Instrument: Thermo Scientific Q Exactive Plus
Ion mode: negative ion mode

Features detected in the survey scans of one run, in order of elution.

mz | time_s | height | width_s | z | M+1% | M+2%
89.0244 | 1018 | 1.1e5 | 3 | - | - | -
144.9234 | 1019 | 6.7e5 | 3 | - | - | -
106.0410 | 1021 | 7.9e5 | 3 | - | - | -
581.5151 | 1022 | 2.3e5 | 6 | 1 | 37 | 8
144.9235 | 1024 | 7.7e5 | 3 | - | - | -
797.5765 | 1025 | 2.3e5 | 5 | 1 | 49 | 15
131.0361 | 1025 | 9.5e4 | 3 | - | - | -
758.5644 | 1026 | 1.8e5 | 5 | 1 | 45 | 12
355.3219 | 1027 | 1.4e5 | 5 | 1 | 21 | 3
84.0091 | 1028 | 1.1e6 | 3 | - | - | -
116.9285 | 1028 | 1.5e5 | 14 | - | - | -
653.5474 | 1029 | 1.5e5 | 8 | - | - | -
90.0097 | 1029 | 2.1e5 | 2 | - | - | -
131.0363 | 1029 | 1.9e5 | 4 | 1 | 7 | -
145.0519 | 1029 | 1.8e5 | 2 | - | - | -
116.0254 | 1029 | 1.1e5 | 3 | - | - | -
107.0363 | 1029 | 1.1e5 | 2 | - | - | -
83.0251 | 1029 | 1.1e5 | 2 | - | - | -
130.0410 | 1029 | 1.0e5 | 9 | - | - | -
258.9949 | 1029 | 9.0e4 | 19 | - | - | -
144.9234 | 1030 | 8.1e5 | 7 | - | - | -
99.9258 | 1030 | 1.3e5 | 18 | - | - | -
173.9785 | 1030 | 1.2e5 | 17 | 1 | 5 | -
89.0244 | 1031 | 1.2e5 | 5 | - | - | -
100.9336 | 1031 | 8.9e5 | 3 | - | - | -
124.0015 | 1031 | 8.5e5 | 19 | - | - | -
84.9907 | 1031 | 4.6e5 | 19 | - | - | -
191.0075 | 1031 | 4.5e5 | 19 | - | - | -
169.0255 | 1031 | 3.8e5 | 9 | - | - | -
298.0058 | 1031 | 2.5e5 | 19 | 1 | 10 | -
151.9965 | 1031 | 1.4e5 | 15 | - | - | -
152.9781 | 1031 | 1.3e5 | 17 | - | - | -
405.0041 | 1031 | 1.0e5 | 17 | 1 | 12 | -
326.9823 | 1031 | 9.3e4 | 14 | 1 | 10 | -
139.9445 | 1031 | 9.0e4 | 21 | - | - | -
219.9840 | 1032 | 9.9e4 | 18 | 1 | 7 | -
90.0097 | 1033 | 1.1e5 | 5 | - | - | -
116.0254 | 1033 | 9.3e4 | 2 | - | - | -
145.0519 | 1033 | 9.0e4 | 3 | 1 | 8 | -
985.6488 | 1034 | 1.1e5 | 4 | 1 | 47 | 19
84.0090 | 1035 | 1.0e6 | 2 | - | - | -
89.0244 | 1036 | 8.9e4 | 4 | - | - | -
621.4369 | 1038 | 7.6e5 | 6 | 1 | 40 | 8
660.4479 | 1038 | 3.2e5 | 6 | 1 | 45 | 10
116.9208 | 1038 | 2.3e5 | 2 | - | - | -
101.9337 | 1038 | 1.3e5 | 22 | - | - | -
144.9234 | 1038 | 9.9e5 | 7 | - | - | -
99.9258 | 1038 | 1.5e5 | 6 | - | - | -
142.9676 | 1038 | 1.3e5 | 69 | - | - | -
113.9262 | 1038 | 1.0e5 | 25 | - | - | -
106.0410 | 1039 | 1.1e6 | 1 | - | - | -
196.0364 | 1040 | 1.9e5 | 4 | 1 | 7 | -
99.9258 | 1040 | 1.6e5 | 11 | - | - | -
113.9261 | 1040 | 9.3e4 | 3 | - | - | -
169.0255 | 1041 | 2.5e5 | 7 | - | - | -
89.0244 | 1041 | 1.1e5 | 5 | - | - | -
116.9285 | 1042 | 1.7e5 | 10 | - | - | -
106.0410 | 1042 | 6.3e5 | 2 | - | - | -
151.9965 | 1042 | 1.4e5 | 3 | - | - | -
84.9908 | 1042 | 4.7e5 | 2 | - | - | -
84.9907 | 1044 | 6.6e5 | 4 | - | - | -
101.9808 | 1044 | 1.2e5 | 7 | - | - | -
691.5629 | 1044 | 3.2e5 | 4 | 1 | 46 | 12
652.5523 | 1044 | 1.3e5 | 3 | - | - | -
84.0078 | 1044 | 1.1e5 | 10 | - | - | -
106.0410 | 1045 | 4.4e5 | 3 | - | - | -
90.0097 | 1046 | 8.9e4 | 2 | - | - | -
614.5364 | 1048 | 2.1e5 | 9 | 1 | 40 | 8
80.0118 | 1048 | 1.3e5 | 8 | - | - | -
144.9235 | 1049 | 7.7e5 | 2 | - | - | -
84.9907 | 1050 | 7.4e5 | 2 | - | - | -
106.0410 | 1050 | 5.1e5 | 2 | - | - | -
653.5473 | 1051 | 8.1e5 | 7 | 1 | 40 | 11
152.9781 | 1051 | 1.8e5 | 11 | - | - | -
106.0411 | 1051 | 5.8e5 | 4 | - | - | -
191.0075 | 1051 | 8.5e5 | 41 | - | - | -
144.9234 | 1052 | 8.7e5 | 3 | - | - | -
84.0090 | 1052 | 6.5e5 | 4 | - | - | -
90.0097 | 1052 | 1.3e5 | 3 | 1 | 3 | -
131.0363 | 1052 | 1.2e5 | 4 | - | - | -
84.9907 | 1053 | 8.1e5 | 9 | - | - | -
99.9258 | 1053 | 1.4e5 | 3 | - | - | -
144.9234 | 1055 | 9.7e5 | 2 | - | - | -
106.0410 | 1056 | 9.8e5 | 2 | 1 | 6 | -
151.9965 | 1057 | 2.6e5 | 2 | - | - | -
101.9337 | 1058 | 1.5e5 | 11 | - | - | -
151.9965 | 1059 | 2.6e5 | 2 | - | - | -
89.0244 | 1059 | 1.3e5 | 14 | - | - | -
131.0363 | 1060 | 1.1e5 | 3 | - | - | -
90.0097 | 1060 | 1.0e5 | 3 | - | - | -
145.0520 | 1060 | 1.0e5 | 4 | - | - | -
144.9235 | 1062 | 1.1e6 | 7 | - | - | -
152.9782 | 1062 | 2.7e5 | 23 | - | - | -
196.0365 | 1062 | 2.2e5 | 8 | 1 | 8 | -
84.0091 | 1063 | 1.1e6 | 8 | - | - | -
151.9965 | 1063 | 2.9e5 | 5 | - | - | -
84.9907 | 1064 | 7.5e5 | 6 | - | - | -
106.0410 | 1065 | 1.1e6 | 1 | 1 | 5 | -
84.0091 | 1066 | 1.1e6 | 12 | 1 | 3 | -
169.0255 | 1066 | 3.4e5 | 27 | - | - | -
116.9208 | 1066 | 2.7e5 | 40 | - | - | -
99.9258 | 1066 | 2.2e5 | 15 | - | - | -
113.9262 | 1066 | 1.1e5 | 31 | - | - | -
106.0411 | 1066 | 5.4e5 | 2 | - | - | -
106.0411 | 1068 | 3.5e5 | 3 | - | - | -
712.5523 | 1068 | 1.2e5 | 9 | 1 | 54 | -
151.9965 | 1071 | 2.6e5 | 7 | - | - | -
84.9907 | 1074 | 7.7e5 | 4 | - | - | -
151.9965 | 1074 | 2.7e5 | 4 | - | - | -
145.0518 | 1075 | 1.3e5 | 2 | - | - | -
131.0362 | 1075 | 1.3e5 | 2 | - | - | -
90.0097 | 1075 | 1.1e5 | 2 | - | - | -
145.9836 | 1079 | 1.3e5 | 31 | - | - | -
124.0016 | 1080 | 9.1e5 | 8 | - | - | -
84.0091 | 1080 | 9.0e5 | 6 | - | - | -
298.0058 | 1080 | 3.8e5 | 31 | 1 | 10 | -
405.0041 | 1080 | 2.0e5 | 29 | 1 | 14 | 3
212.9895 | 1080 | 1.4e5 | 29 | - | - | -
106.0410 | 1080 | 5.8e5 | 2 | - | - | -
258.9949 | 1080 | 2.5e5 | 29 | 1 | 7 | -
365.9932 | 1080 | 2.4e5 | 29 | 1 | 13 | -
191.9892 | 1080 | 9.1e4 | 31 | - | - | -
287.9715 | 1081 | 6.6e5 | 7 | 1 | 6 | -
151.9965 | 1081 | 5.8e5 | 8 | - | - | -
326.9824 | 1081 | 4.2e5 | 11 | 1 | 8 | -
173.9785 | 1081 | 3.9e5 | 28 | 1 | 4 | -
394.9697 | 1081 | 3.0e5 | 4 | - | - | -
220.9657 | 1081 | 2.2e5 | 7 | - | - | -
433.9805 | 1081 | 1.7e5 | 6 | 1 | 10 | -
462.9571 | 1081 | 1.7e5 | 4 | - | - | -
241.9660 | 1081 | 1.3e5 | 6 | - | - | -
501.9682 | 1081 | 1.1e5 | 5 | 1 | 11 | -
530.9447 | 1081 | 1.0e5 | 3 | - | - | -
251.9219 | 1081 | 1.6e5 | 3 | - | - | -
212.9373 | 1081 | 1.4e5 | 5 | - | - | -
98.9392 | 1082 | 1.1e6 | 3 | - | - | -
101.9809 | 1082 | 1.0e6 | 3 | - | - | -
141.9238 | 1082 | 9.1e5 | 2 | 1 | 9 | -
135.8948 | 1082 | 6.7e5 | 3 | - | - | -
168.9867 | 1082 | 6.2e5 | 3 | - | - | -
102.9320 | 1082 | 5.9e5 | 3 | - | - | -
113.9262 | 1082 | 5.2e5 | 3 | - | - | -
93.0094 | 1082 | 5.0e5 | 3 | - | - | -
142.9290 | 1082 | 4.8e5 | 3 | - | - | -
139.9446 | 1082 | 4.2e5 | 3 | - | - | -
135.9710 | 1082 | 4.0e5 | 3 | - | - | -
212.9110 | 1082 | 3.3e5 | 3 | - | - | -
98.9491 | 1082 | 3.1e5 | 3 | - | - | -
117.9191 | 1082 | 2.7e5 | 3 | - | - | -
109.9340 | 1082 | 2.4e5 | 2 | - | - | -
125.9289 | 1082 | 2.3e5 | 2 | - | - | -
132.9232 | 1082 | 2.3e5 | 2 | - | - | -
184.9345 | 1082 | 2.0e5 | 2 | - | - | -
121.0044 | 1082 | 2.0e5 | 4 | - | - | -
304.9617 | 1082 | 2.0e5 | 2 | - | - | -
372.9491 | 1082 | 1.7e5 | 3 | - | - | -
440.9363 | 1082 | 1.2e5 | 2 | - | - | -
236.9743 | 1082 | 1.1e5 | 2 | - | - | -
552.3007 | 1082 | 9.4e4 | 4 | - | - | -
343.9726 | 1082 | 9.0e4 | 3 | - | - | -
181.9401 | 1082 | 8.9e4 | 3 | - | - | -
280.1246 | 1083 | 1.2e6 | 2 | - | - | -
481.2997 | 1083 | 1.2e6 | 4 | 1 | 35 | -
94.9809 | 1083 | 9.9e5 | 2 | - | - | -
294.6197 | 1083 | 8.4e5 | 2 | - | - | -
293.1795 | 1083 | 8.4e5 | 3 | 1 | 12 | -
119.9470 | 1083 | 8.4e5 | 2 | - | - | -
311.1690 | 1083 | 7.6e5 | 3 | 1 | 15 | -
300.1402 | 1083 | 4.5e5 | 2 | - | - | -
219.9840 | 1083 | 4.2e5 | 15 | - | - | -
316.1352 | 1083 | 3.7e5 | 2 | - | - | -
497.2946 | 1083 | 3.2e5 | 4 | 1 | 30 | -
121.9441 | 1083 | 2.7e5 | 3 | - | - | -
536.3056 | 1083 | 2.6e5 | 3 | 1 | 33 | -
309.1744 | 1083 | 2.0e5 | 3 | - | - | -
297.1531 | 1083 | 1.9e5 | 4 | - | - | -
315.1276 | 1083 | 1.8e5 | 2 | - | - | -
256.9976 | 1083 | 1.6e5 | 3 | - | - | -
337.2057 | 1083 | 1.5e5 | 3 | - | - | -
550.2845 | 1083 | 1.3e5 | 3 | - | - | -
321.2109 | 1083 | 1.3e5 | 3 | - | - | -
495.2796 | 1083 | 1.2e5 | 4 | - | - | -
433.3456 | 1083 | 9.8e4 | 4 | - | - | -
493.3358 | 1083 | 9.7e4 | 5 | - | - | -
353.2005 | 1083 | 9.6e4 | 3 | - | - | -
513.2903 | 1083 | 9.1e4 | 4 | - | - | -
86.9864 | 1083 | 8.9e4 | 3 | - | - | -
588.8980 | 1084 | 1.1e6 | 3 | - | - | -
170.9444 | 1084 | 8.5e5 | 3 | - | - | -
533.2923 | 1084 | 7.2e5 | 4 | 1 | 27 | -
355.9590 | 1084 | 7.1e5 | 3 | - | - | -
240.9290 | 1084 | 6.6e5 | 3 | - | - | -
152.9782 | 1084 | 6.0e5 | 9 | - | - | -
173.9263 | 1084 | 5.1e5 | 4 | - | - | -
367.9063 | 1084 | 4.9e5 | 2 | - | - | -
423.9464 | 1084 | 3.9e5 | 3 | - | - | -
333.9382 | 1084 | 3.8e5 | 4 | - | - | -
794.5330 | 1084 | 3.7e5 | 5 | 1 | 54 | -
491.9339 | 1084 | 3.5e5 | 3 | - | - | -
714.5085 | 1084 | 3.4e5 | 4 | 1 | 42 | -
345.9301 | 1084 | 3.0e5 | 5 | - | - | -
762.5571 | 1084 | 3.0e5 | 3 | 1 | 44 | 18
163.8975 | 1084 | 3.0e5 | 4 | - | - | -
232.9314 | 1084 | 2.7e5 | 10 | 1 | 25 | -
265.9508 | 1084 | 2.7e5 | 4 | - | - | -
108.0066 | 1084 | 2.6e5 | 4 | - | - | -
601.2796 | 1084 | 2.6e5 | 3 | 1 | 47 | -
559.9212 | 1084 | 2.5e5 | 3 | - | - | -
277.9427 | 1084 | 2.5e5 | 5 | - | - | -
493.2940 | 1084 | 2.4e5 | 4 | 1 | 21 | -
401.9256 | 1084 | 2.4e5 | 3 | - | - | -
141.9677 | 1084 | 2.2e5 | 5 | - | - | -
627.9083 | 1084 | 2.0e5 | 3 | - | - | -
325.9067 | 1084 | 1.8e5 | 3 | - | - | -
469.9133 | 1084 | 1.7e5 | 2 | - | - | -
357.8779 | 1084 | 1.5e5 | 4 | - | - | -
549.2868 | 1084 | 1.5e5 | 3 | - | - | -
537.9018 | 1084 | 1.4e5 | 2 | - | - | -
289.8907 | 1084 | 1.3e5 | 3 | - | - | -
393.1719 | 1084 | 1.2e5 | 4 | - | - | -
738.5076 | 1084 | 1.2e5 | 4 | - | - | -
812.5428 | 1084 | 1.1e5 | 4 | 1 | 34 | -
264.9347 | 1084 | 1.1e5 | 4 | - | - | -
270.9430 | 1084 | 9.5e4 | 25 | - | - | -
299.9193 | 1084 | 8.7e5 | 3 | - | - | -
483.2732 | 1084 | 8.4e5 | 6 | 1 | 23 | -
136.8632 | 1084 | 7.6e5 | 3 | - | - | -
509.2896 | 1084 | 6.0e5 | 5 | 1 | 25 | -
155.8743 | 1084 | 5.1e5 | 3 | - | - | -
394.8908 | 1084 | 3.9e5 | 3 | - | - | -
810.5744 | 1084 | 3.5e5 | 4 | 1 | 41 | -
326.9034 | 1084 | 3.3e5 | 3 | - | - | -
362.8758 | 1084 | 2.9e5 | 4 | 1 | 22 | -
467.2781 | 1084 | 2.8e5 | 3 | 1 | 32 | -
157.8723 | 1084 | 2.4e5 | 3 | - | - | -
123.9021 | 1084 | 2.3e5 | 4 | - | - | -
551.2610 | 1084 | 1.5e5 | 2 | - | - | -
462.8785 | 1084 | 1.4e5 | 2 | - | - | -
393.8939 | 1084 | 1.4e5 | 3 | - | - | -
98.9069 | 1084 | 1.3e5 | 5 | - | - | -
128.9597 | 1084 | 1.1e5 | 5 | - | - | -
138.8602 | 1084 | 1.1e5 | 2 | - | - | -
257.9193 | 1084 | 1.1e5 | 4 | - | - | -
137.0358 | 1084 | 1.1e5 | 4 | - | - | -
192.9290 | 1085 | 1.1e6 | 5 | 1 | 3 | 36
146.9234 | 1085 | 7.2e5 | 7 | - | - | -
189.9318 | 1085 | 3.2e5 | 5 | - | - | -
258.9161 | 1085 | 2.5e5 | 4 | - | - | -
148.9189 | 1085 | 2.5e5 | 6 | - | - | -
90.9336 | 1085 | 2.2e5 | 8 | - | - | -
621.4375 | 1085 | 1.9e5 | 6 | 1 | 35 | -
145.9419 | 1085 | 1.6e5 | 5 | - | - | -
229.9374 | 1085 | 1.4e5 | 11 | - | - | -
158.9787 | 1085 | 1.3e5 | 3 | - | - | -
338.8594 | 1085 | 1.1e5 | 15 | - | - | -
340.8606 | 1085 | 9.9e4 | 4 | - | - | -
89.9257 | 1085 | 9.5e4 | 7 | - | - | -
342.8553 | 1085 | 9.1e4 | 3 | - | - | -
148.9392 | 1085 | 9.0e4 | 6 | - | - | -
187.9421 | 1086 | 6.1e5 | 10 | - | - | -
170.8711 | 1086 | 5.2e5 | 6 | - | - | -
126.8811 | 1086 | 5.1e5 | 6 | - | - | -
174.9563 | 1086 | 4.0e5 | 7 | - | - | -
128.8782 | 1086 | 3.3e5 | 5 | - | - | -
180.8999 | 1086 | 3.0e5 | 10 | - | - | -
172.8681 | 1086 | 2.9e5 | 6 | - | - | -
390.8706 | 1086 | 2.3e5 | 8 | 1 | 29 | -
136.9099 | 1086 | 1.2e5 | 10 | - | - | -
92.9281 | 1087 | 3.9e5 | 3 | - | - | -
158.8469 | 1087 | 3.5e5 | 4 | - | - | -
221.9031 | 1087 | 2.1e5 | 3 | - | - | -
161.8426 | 1087 | 1.9e5 | 2 | - | - | -
166.8332 | 1087 | 1.3e5 | 3 | - | - | -
170.8335 | 1087 | 1.0e5 | 4 | - | - | -
127.8737 | 1087 | 9.8e4 | 5 | - | - | -
153.8688 | 1087 | 9.0e4 | 3 | - | - | -
169.8342 | 1087 | 9.0e4 | 3 | - | - | -
215.8688 | 1088 | 7.2e5 | 6 | - | - | -
209.8341 | 1088 | 6.7e5 | 3 | - | - | -
125.8733 | 1088 | 5.8e5 | 4 | - | - | -
217.8658 | 1088 | 5.0e5 | 7 | - | - | -
244.8509 | 1088 | 4.1e5 | 3 | - | - | -
127.8704 | 1088 | 3.4e5 | 5 | - | - | -
257.8196 | 1088 | 2.1e5 | 3 | - | - | -
161.8500 | 1088 | 1.9e5 | 3 | - | - | -
254.8799 | 1088 | 1.7e5 | 9 | - | - | -
203.8446 | 1088 | 1.3e5 | 3 | - | - | -
165.8921 | 1089 | 1.5e5 | 11 | - | - | -
256.8769 | 1089 | 1.0e5 | 9 | - | - | -
167.8892 | 1089 | 1.0e5 | 8 | - | - | -
146.9662 | 1089 | 1.0e6 | 3 | - | - | -
187.8613 | 1089 | 4.4e5 | 7 | - | - | -
189.8584 | 1089 | 2.8e5 | 7 | - | - | -
101.9810 | 1090 | 3.4e5 | 13 | - | - | -
168.9869 | 1091 | 1.6e5 | 17 | - | - | -
146.9661 | 1092 | 8.5e5 | 3 | - | - | -
206.9730 | 1092 | 3.1e5 | 18 | - | - | -
197.8901 | 1092 | 1.3e5 | 13 | - | - | -
89.0245 | 1092 | 1.1e6 | 3 | - | - | -
146.9388 | 1092 | 7.7e5 | 10 | 1 | 3 | -
225.8977 | 1093 | 2.1e5 | 16 | - | - | -
264.9086 | 1093 | 9.7e4 | 13 | - | - | -
102.9489 | 1094 | 1.6e5 | 20 | - | - | -
212.9374 | 1094 | 9.4e4 | 16 | - | - | -
217.9889 | 1094 | 9.1e4 | 17 | - | - | -
117.9288 | 1095 | 3.4e5 | 20 | 1 | 7 | -
114.9342 | 1095 | 1.5e5 | 21 | - | - | -
185.9499 | 1095 | 1.1e5 | 15 | - | - | -
146.9661 | 1102 | 9.0e5 | 2 | - | - | -
146.9661 | 1119 | 9.2e5 | 8 | - | - | -
112.9857 | 1124 | 1.1e6 | 14 | - | - | -
111.0201 | 1141 | 1.0e5 | 88 | - | - | -
117.0194 | 1147 | 2.0e5 | 8 | - | - | -
116.9286 | 1153 | 4.3e5 | 4 | - | - | -
116.9286 | 1159 | 4.0e5 | 20 | - | - | -
117.0194 | 1160 | 1.9e5 | 3 | - | - | -
117.0194 | 1165 | 2.0e5 | 10 | - | - | -
87.0088 | 1167 | 1.4e5 | 95 | - | - | -
88.9881 | 1177 | 2.4e5 | 17 | - | - | -
96.9697 | 1178 | 2.5e5 | 94 | - | - | -
117.0194 | 1178 | 2.0e5 | 6 | - | - | -
91.0037 | 1178 | 1.5e5 | 102 | - | - | -
117.0194 | 1182 | 2.0e5 | 7 | - | - | -
116.9286 | 1184 | 3.1e5 | 20 | - | - | -
117.0195 | 1188 | 1.7e5 | 3 | - | - | -
88.9881 | 1190 | 3.8e5 | 12 | - | - | -
87.0088 | 1190 | 1.4e5 | 11 | - | - | -
117.0194 | 1197 | 2.0e5 | 6 | - | - | -
